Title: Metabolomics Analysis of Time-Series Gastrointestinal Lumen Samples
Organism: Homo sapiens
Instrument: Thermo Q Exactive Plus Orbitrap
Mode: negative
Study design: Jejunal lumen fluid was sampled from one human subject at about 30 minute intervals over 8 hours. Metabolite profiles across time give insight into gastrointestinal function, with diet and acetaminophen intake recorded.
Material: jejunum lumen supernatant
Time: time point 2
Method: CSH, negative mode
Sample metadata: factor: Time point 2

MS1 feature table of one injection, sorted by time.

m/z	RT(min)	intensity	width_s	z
126.9997	8.98	3.0e6	6	-
212.0205	9.00	9.7e5	2	-
126.9997	9.04	3.5e6	6	-
141.0154	9.16	2.2e7	5	-
141.0154	9.21	2.1e7	2	-
126.9999	9.22	3.3e6	2	-
202.9862	9.26	9.1e5	239	-
141.0154	9.29	2.3e7	4	-
212.1328	9.29	1.3e6	3	-
212.0146	9.31	1.1e6	3	-
212.1288	9.33	1.5e6	5	-
126.9998	9.34	3.2e6	2	-
212.0205	9.35	8.7e5	2	-
212.0175	9.38	1.5e6	16	-
212.1334	9.40	1.0e6	7	-
141.0154	9.40	2.4e7	6	-
141.0154	9.45	2.4e7	4	-
212.0584	9.45	7.6e5	183	-
126.9999	9.45	3.1e6	2	-
212.1304	9.47	1.5e6	9	-
212.0145	9.48	1.4e6	4	-
212.1337	9.53	9.3e5	3	1
141.0154	9.54	2.4e7	3	-
126.9997	9.59	3.8e6	6	-
212.1329	9.59	1.3e6	2	-
212.0210	9.62	7.4e5	1	-
141.0154	9.63	2.5e7	5	-
212.1289	9.66	1.5e6	6	-
141.0154	9.67	2.4e7	3	-
212.0175	9.70	1.5e6	13	-
141.0154	9.71	2.5e7	2	-
126.9997	9.71	4.0e6	5	-
212.0202	9.75	1.3e6	3	-
141.0154	9.78	2.5e7	4	-
126.9997	9.78	4.0e6	5	-
212.0174	9.80	1.5e6	23	-
141.0154	9.81	2.8e7	3	-
212.1328	9.84	1.4e6	2	-
212.0202	9.84	1.2e6	3	-
141.0154	9.87	2.6e7	4	-
